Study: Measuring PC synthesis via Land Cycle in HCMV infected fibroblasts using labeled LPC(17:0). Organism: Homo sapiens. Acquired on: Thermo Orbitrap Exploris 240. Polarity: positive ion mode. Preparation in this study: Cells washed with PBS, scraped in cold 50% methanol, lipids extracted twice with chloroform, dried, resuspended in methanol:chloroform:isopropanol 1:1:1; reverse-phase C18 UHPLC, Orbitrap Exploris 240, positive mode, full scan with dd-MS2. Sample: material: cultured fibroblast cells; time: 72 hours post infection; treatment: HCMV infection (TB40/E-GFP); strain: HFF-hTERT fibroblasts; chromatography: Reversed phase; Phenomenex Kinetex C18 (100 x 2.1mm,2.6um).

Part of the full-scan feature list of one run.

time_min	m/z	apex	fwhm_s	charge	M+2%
5.43	690.470	1.5e5	7	1	-
5.43	286.301	1.4e5	22	-	-
5.43	635.330	4.9e4	5	-	-
5.43	440.302	4.7e4	12	-	-
5.44	571.429	1.2e5	4	-	-
5.44	415.342	8.7e4	5	1	-
5.44	635.489	5.2e4	7	2	-
5.46	455.334	2.2e5	5	1	-
5.46	380.352	7.7e4	24	-	-
5.47	549.416	7.5e4	7	2	-
5.47	788.550	4.6e4	3	-	-
5.48	258.270	9.7e4	17	-	-
5.48	363.253	5.1e4	15	-	-
5.48	651.567	5.0e4	7	-	-
5.50	487.447	1.2e5	5	-	-
5.50	337.271	9.4e4	6	-	-
5.50	651.442	8.0e4	7	-	-
5.50	527.403	7.2e4	5	-	-
5.50	417.336	5.5e4	7	-	-
5.51	339.287	3.6e5	5	1	-
5.51	664.510	6.2e4	6	2	-
5.52	397.292	9.8e4	9	-	-
5.52	508.376	8.2e4	13	1	-
5.52	317.305	7.6e4	5	-	-
5.54	283.263	5.2e4	53	-	-
5.54	226.253	4.5e4	7	-	-
5.55	539.551	1.1e5	9	1	-
5.55	662.500	1.1e5	7	1	-
5.55	734.496	4.3e4	7	-	-
5.57	306.277	5.1e5	10	1	-
5.57	567.582	1.5e5	7	1	-
5.57	530.420	9.3e4	11	1	-
5.57	693.530	8.8e4	4	2	-
5.57	342.337	4.9e4	7	-	-
5.58	295.194	1.2e5	7	-	-
5.58	431.169	1.1e5	6	-	-
5.58	355.252	8.7e4	7	-	-
5.58	313.205	7.9e4	5	-	-
5.58	499.157	5.9e4	9	-	-
5.58	706.501	5.8e4	16	1	-
5.59	213.185	8.9e4	4	-	-
5.59	363.182	8.8e4	4	-	-
5.59	301.211	7.1e4	3	-	-
5.59	462.266	5.8e4	5	-	-
5.61	365.302	3.0e5	6	1	-
5.61	722.551	7.2e4	5	-	-
5.61	708.480	7.1e4	7	-	-
5.61	696.517	6.9e4	7	-	-
5.61	399.327	5.5e4	4	-	-
5.62	385.312	5.1e5	5	1	-
5.62	425.304	4.7e5	4	1	-
5.62	742.635	4.2e5	4	1	-
5.62	486.432	3.9e5	5	1	-
5.62	397.271	3.8e5	6	1	-
5.62	765.601	3.2e5	4	1	-
5.62	406.298	2.8e5	6	-	-
5.62	450.304	2.7e5	5	1	52
5.62	443.268	2.5e5	4	-	-
5.62	444.385	2.5e5	4	1	-
5.62	428.279	2.2e5	6	1	91
5.62	747.590	2.1e5	4	-	-
5.62	446.345	2.0e5	6	1	-
5.62	469.311	1.8e5	4	1	-
5.62	449.285	1.7e5	4	-	-
5.62	416.354	1.6e5	6	1	-
5.62	825.732	1.5e5	4	-	-
5.62	424.308	1.4e5	3	-	-
5.62	552.402	1.4e5	7	-	-
5.62	741.639	1.4e5	4	-	-
5.62	249.258	1.3e5	5	-	-
5.62	714.622	1.3e5	4	-	-
5.62	769.572	1.2e5	3	-	-
5.62	798.716	1.2e5	4	1	-
5.62	421.310	1.2e5	6	-	-
5.62	439.256	1.1e5	6	-	-
5.62	423.268	1.1e5	6	-	-
5.62	485.436	1.1e5	4	-	-
5.62	445.349	1.0e5	5	-	-
5.62	693.613	1.0e5	9	-	-
5.62	343.320	9.8e4	3	-	-
5.62	425.174	9.3e4	12	-	-
5.62	511.255	9.0e4	5	-	-
5.62	528.479	8.3e4	4	-	-
5.62	784.682	8.2e4	3	-	-
5.62	473.283	8.1e4	4	-	-
5.62	772.590	8.0e4	3	-	-
5.62	440.358	7.3e4	13	-	-
5.62	467.221	6.7e4	7	-	-
5.62	516.293	6.4e4	5	-	-
5.62	517.290	6.1e4	4	-	-
5.62	472.286	5.9e4	5	-	-
5.62	653.502	5.8e4	3	-	-
5.62	527.320	5.5e4	18	-	-
5.62	732.517	5.3e4	12	-	-
5.62	533.237	4.2e4	4	-	-
5.62	663.453	4.2e4	19	-	-
5.62	544.456	4.1e4	7	-	-
5.63	401.342	4.6e5	6	-	-
5.63	771.573	4.6e5	5	1	25
5.63	460.436	3.6e5	5	1	-
